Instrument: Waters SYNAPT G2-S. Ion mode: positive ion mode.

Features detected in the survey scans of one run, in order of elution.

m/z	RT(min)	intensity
491.261	7.69	1.1e3
471.256	7.69	1.0e3
487.231	7.69	9.4e2
277.178	7.69	4.4e2
350.254	7.75	3.1e3
447.233	7.75	1.7e3
219.175	7.75	1.4e3
119.958	7.75	2.7e2
295.202	7.75	2.5e2
101.965	7.80	3.6e2
145.956	7.80	3.3e2
142.989	7.80	2.7e2
100.958	7.88	3.1e3
259.167	7.88	1.7e3
582.338	7.88	1.1e3
174.128	7.88	6.4e2
357.201	7.88	4.2e2
137.965	7.88	2.3e2
115.965	7.94	2.6e3
371.163	7.94	1.1e3
345.203	8.02	2.3e3
119.087	8.02	1.2e3
245.152	8.02	9.8e2
282.222	8.02	8.3e2
329.209	8.02	7.1e2
285.204	8.02	5.5e2
239.089	8.02	4.5e2
429.317	8.02	4.4e2
335.221	8.02	4.3e2
140.963	8.02	2.9e2
331.186	8.02	2.3e2
323.162	8.08	9.2e2
351.214	8.08	9.0e2
133.975	8.08	4.2e2
648.373	8.08	4.0e2
233.080	8.08	3.7e2
311.220	8.08	2.0e2
175.134	8.16	1.4e3
117.960	8.16	1.2e3
102.955	8.16	5.8e2
551.315	8.16	3.4e2
182.058	8.16	2.0e2
104.071	8.16	1.7e2
249.183	8.22	8.0e2
112.967	8.22	7.1e2
327.193	8.22	6.4e2
367.243	8.22	6.4e2
235.131	8.22	3.6e2
221.163	8.22	2.5e2
161.133	8.27	8.4e2
325.200	8.27	5.3e2
143.960	8.27	5.1e2
226.160	8.27	4.2e2
125.108	8.27	3.9e2
226.952	8.27	2.8e2
304.300	8.35	1.4e3
179.064	8.35	5.5e2
301.142	8.35	4.3e2
273.094	8.35	4.1e2
257.135	8.35	3.1e2
283.225	8.35	3.0e2
220.109	8.35	3.0e2
141.984	8.41	2.4e3
133.064	8.41	1.5e3
215.125	8.41	7.3e2
185.116	8.41	4.7e2
361.148	8.41	4.0e2
315.177	8.41	3.1e2
289.153	8.49	3.8e3
293.208	8.49	9.2e2
171.100	8.49	5.2e2
365.228	8.49	5.0e2
158.097	8.49	4.9e2
105.954	8.49	3.4e2
360.362	8.55	3.2e3
603.355	8.69	2.4e3
385.178	8.69	1.9e3
133.087	8.75	3.7e3
177.113	8.75	3.2e3
221.139	8.75	2.7e3
569.315	8.75	1.8e3
613.337	8.75	1.4e3
758.434	8.83	3.2e3
745.414	8.83	2.0e3
124.965	8.83	1.9e3
701.387	8.83	1.6e3
649.370	8.83	1.5e3
702.412	8.83	1.2e3
614.693	8.89	2.8e3
712.427	8.97	3.4e3
140.069	8.97	7.6e2
473.343	9.03	3.6e3
624.375	9.03	2.9e3
668.405	9.03	2.7e3
345.237	9.03	1.0e3
265.253	9.03	8.3e2
165.992	9.03	5.7e2
282.279	9.11	4.1e3
550.431	9.11	2.0e3
441.319	9.11	1.2e3
